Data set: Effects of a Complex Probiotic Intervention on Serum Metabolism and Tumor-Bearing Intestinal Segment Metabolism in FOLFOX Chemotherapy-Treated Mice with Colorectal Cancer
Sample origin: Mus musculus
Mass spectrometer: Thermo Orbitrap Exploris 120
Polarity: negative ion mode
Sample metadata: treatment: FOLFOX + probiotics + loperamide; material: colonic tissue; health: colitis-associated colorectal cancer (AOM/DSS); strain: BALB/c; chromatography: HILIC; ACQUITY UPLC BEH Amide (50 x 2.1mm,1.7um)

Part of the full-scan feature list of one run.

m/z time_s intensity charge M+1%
146.059 213 2.9e5 - -
429.025 213 2.3e5 - -
229.043 213 2.2e5 - -
125.900 213 2.1e5 - -
433.070 213 2.0e5 - -
480.092 213 1.9e5 - -
337.087 213 1.9e5 - -
583.082 213 1.9e5 - -
357.075 213 1.8e5 - -
439.078 213 1.8e5 - -
347.022 213 1.8e5 - -
489.046 213 1.6e5 - -
407.044 213 1.6e5 - -
571.130 213 1.6e5 - -
515.073 213 1.6e5 - -
575.094 213 1.5e5 - -
243.038 213 1.5e5 - -
411.088 213 1.5e5 - -
476.047 213 1.5e5 - -
562.094 213 1.4e5 - -
481.162 213 7.6e5 - -
335.093 213 6.4e5 - -
528.203 213 4.5e5 1 20
265.020 213 2.4e5 - -
329.085 213 2.2e5 - -
398.089 213 1.9e5 - -
228.098 213 1.8e5 - -
440.136 213 1.6e5 - -
493.091 213 1.6e5 - -
102.056 214 6.8e5 - -
390.161 214 3.7e5 - -
436.091 214 3.6e5 - -
144.027 214 3.2e5 - -
518.094 214 3.1e5 - -
142.998 214 3.1e5 - -
354.088 214 2.9e5 - -
217.063 214 2.5e5 - -
549.149 214 2.4e5 - -
467.147 214 2.3e5 - -
208.019 214 2.0e5 - -
522.139 214 1.9e5 - -
604.142 214 1.8e5 - -
268.040 214 1.8e5 - -
540.075 214 1.7e5 - -
376.070 214 1.4e5 - -
294.067 214 1.4e5 - -
186.038 215 8.8e5 1 7
113.035 215 7.9e5 - -
285.080 215 7.0e5 - -
381.099 215 4.3e5 - -
463.102 215 3.5e5 1 18
259.104 215 2.8e5 - -
296.061 215 2.4e5 - -
153.027 215 2.4e5 - -
278.051 215 2.3e5 - -
545.104 215 2.2e5 - -
403.081 215 2.1e5 - -
290.022 215 2.0e5 - -
108.093 215 1.9e5 - -
321.078 215 1.8e5 - -
458.073 215 1.7e5 - -
485.084 215 1.6e5 - -
213.048 215 8.9e5 - -
235.030 215 4.1e5 - -
245.113 215 3.7e5 - -
377.054 215 3.7e5 - -
317.033 215 2.9e5 - -
295.051 215 2.8e5 - -
432.046 215 2.7e5 - -
459.057 215 2.6e5 - -
487.176 215 2.6e5 1 22
245.088 215 2.5e5 - -
399.036 215 2.3e5 - -
372.025 215 1.8e5 - -
211.083 216 6.6e5 - -
445.129 216 6.6e5 1 18
218.066 216 6.1e5 - -
197.033 216 4.9e5 - -
188.067 217 9.6e5 - -
145.051 217 2.7e5 - -
170.056 217 1.7e5 - -
273.044 217 1.5e5 - -
258.108 217 1.5e5 - -
152.002 217 1.4e5 - -
270.070 217 1.4e5 - -
245.075 217 2.3e5 - -
200.055 217 2.0e5 - -
167.065 217 1.7e5 - -
231.098 218 3.9e5 - -
254.014 219 7.8e5 1 8
77.054 219 7.5e5 - -
120.038 219 3.2e5 - -
262.954 219 2.8e5 - -
404.103 219 4.6e5 - -
495.168 219 4.1e5 1 19
350.043 219 3.0e5 - -
120.029 219 2.5e5 - -
278.012 219 2.3e5 - -
360.988 219 2.2e5 - -
383.113 219 1.6e5 - -
365.030 219 1.5e5 - -
215.032 220 1.7e6 - -
367.103 220 1.6e6 - -
359.118 220 6.7e5 - -
99.008 220 5.8e5 - -
217.029 220 5.3e5 - -
283.028 220 4.4e5 - -
76.039 220 4.4e5 - -
366.107 220 3.9e5 - -
321.079 220 1.9e5 - -
402.999 220 1.9e5 - -
299.005 220 1.9e5 - -
330.083 220 1.7e5 - -
480.121 221 1.6e6 1 16
118.050 221 1.2e6 - -
267.071 221 9.4e5 - -
298.113 221 9.3e5 1 11
195.050 221 8.3e5 1 10
200.032 221 5.2e5 - -
562.124 221 3.7e5 - -
399.003 221 3.5e5 - -
225.061 221 3.4e5 - -
484.166 221 3.3e5 - -
496.095 221 3.1e5 - -
362.084 221 2.4e5 - -
504.081 221 2.3e5 - -
502.102 221 2.1e5 - -
159.029 221 1.9e5 - -
566.168 221 1.8e5 - -
552.153 221 1.7e5 - -
525.142 221 1.6e5 - -
586.084 221 1.6e5 - -
240.036 221 1.5e5 - -
177.040 221 1.4e5 - -
578.097 221 1.4e5 - -
154.062 221 1.5e6 1 6
402.163 221 7.0e5 - -
388.147 221 6.1e5 - -
414.092 221 5.5e5 - -
739.201 221 4.0e5 - -
361.136 221 3.5e5 - -
420.100 221 3.4e5 - -
436.074 221 1.8e5 - -
173.092 221 1.7e5 - -
401.092 221 1.7e5 - -
253.008 222 1.7e6 - -
319.090 222 1.6e6 - -
428.107 222 1.5e6 - -
832.297 222 1.3e6 1 39
171.006 222 1.2e6 - -
595.199 222 9.2e5 1 20
830.319 222 8.3e5 - -
657.198 222 7.1e5 1 40
187.108 222 6.1e5 - -
253.049 222 5.6e5 - -
912.322 222 5.3e5 - -
318.095 222 4.4e5 - -
576.192 222 3.6e5 - -
400.097 222 3.6e5 - -
338.097 222 3.5e5 - -
513.195 222 3.1e5 - -
597.178 222 3.1e5 - -
575.196 222 2.9e5 - -
677.202 222 2.8e5 - -
197.021 222 2.8e5 - -
274.990 222 2.7e5 - -
659.265 222 2.6e5 - -
245.088 222 2.5e5 - -
679.181 222 2.5e5 - -
354.071 222 2.2e5 - -
671.193 222 2.1e5 - -
279.024 222 2.1e5 - -
645.249 222 2.1e5 - -
267.024 222 1.7e5 - -
611.172 222 1.7e5 - -
458.126 222 1.6e5 - -
192.987 222 1.6e5 - -
257.042 222 1.6e5 - -
474.104 222 1.4e5 - -
302.100 223 8.6e5 1 10
114.019 223 4.6e5 - -
180.054 223 4.4e5 - -
345.094 223 4.1e5 - -
211.996 223 3.8e5 - -
228.063 223 3.5e5 - -
210.053 223 3.4e5 - -
131.082 223 3.3e5 - -
317.001 223 2.5e5 - -
156.004 223 1.7e5 - -
146.965 223 8.5e5 - -
324.092 223 7.8e5 - -
130.050 223 4.0e5 - -
123.902 223 3.9e5 - -
85.029 223 1.5e5 - -
640.184 224 7.8e5 - -
409.161 224 7.7e5 - -
231.061 224 7.1e5 - -
572.181 224 6.1e5 - -
275.087 224 4.8e5 - -
578.195 224 4.1e5 - -
